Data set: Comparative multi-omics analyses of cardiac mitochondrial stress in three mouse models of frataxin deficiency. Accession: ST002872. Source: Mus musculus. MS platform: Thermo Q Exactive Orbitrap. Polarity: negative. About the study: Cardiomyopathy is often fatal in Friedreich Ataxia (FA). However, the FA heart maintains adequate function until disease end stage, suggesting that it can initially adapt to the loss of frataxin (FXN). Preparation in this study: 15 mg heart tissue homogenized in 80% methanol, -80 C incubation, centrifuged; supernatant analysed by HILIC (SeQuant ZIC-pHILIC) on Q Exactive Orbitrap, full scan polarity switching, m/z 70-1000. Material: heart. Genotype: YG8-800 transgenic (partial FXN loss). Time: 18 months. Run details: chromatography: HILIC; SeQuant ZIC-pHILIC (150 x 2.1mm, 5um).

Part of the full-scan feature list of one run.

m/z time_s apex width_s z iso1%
267.066 684 2.1e5 19 - -
272.089 684 1.7e5 12 - -
299.025 684 6.9e4 11 - -
377.002 684 6.2e4 8 - -
657.123 684 5.3e4 8 - -
157.025 684 2.4e4 13 - -
203.023 684 2.4e4 19 - -
356.059 686 1.8e5 11 - -
304.061 686 1.7e5 16 - -
281.027 686 9.5e4 10 - -
354.061 686 5.0e4 12 - -
166.014 686 4.2e4 18 - -
359.051 686 4.0e4 12 - -
305.939 686 3.3e4 8 - -
344.032 686 3.1e4 12 - -
250.031 686 2.8e4 7 - -
112.012 686 2.6e4 12 - -
145.998 687 2.6e5 4 - -
252.055 687 2.3e5 8 - -
475.111 687 1.9e5 13 1 22
188.056 687 7.2e4 10 - -
309.039 687 6.6e4 10 - -
494.112 687 6.2e4 14 - -
193.035 687 4.8e4 18 - -
697.103 687 4.5e4 13 - -
453.136 687 4.1e4 6 - -
139.999 687 3.4e4 69 - -
453.073 687 3.1e4 8 - -
386.141 687 2.8e4 13 - -
515.090 688 3.2e5 14 - -
321.087 688 1.9e5 22 1 13
302.045 688 6.9e4 19 - -
280.104 688 5.2e4 12 - -
334.071 688 3.8e4 12 - -
138.971 688 3.2e4 18 - -
127.004 689 8.1e4 23 - -
329.112 689 6.9e4 10 - -
247.093 689 6.4e4 8 - -
131.071 689 5.8e4 60 - -
100.961 689 4.8e4 19 - -
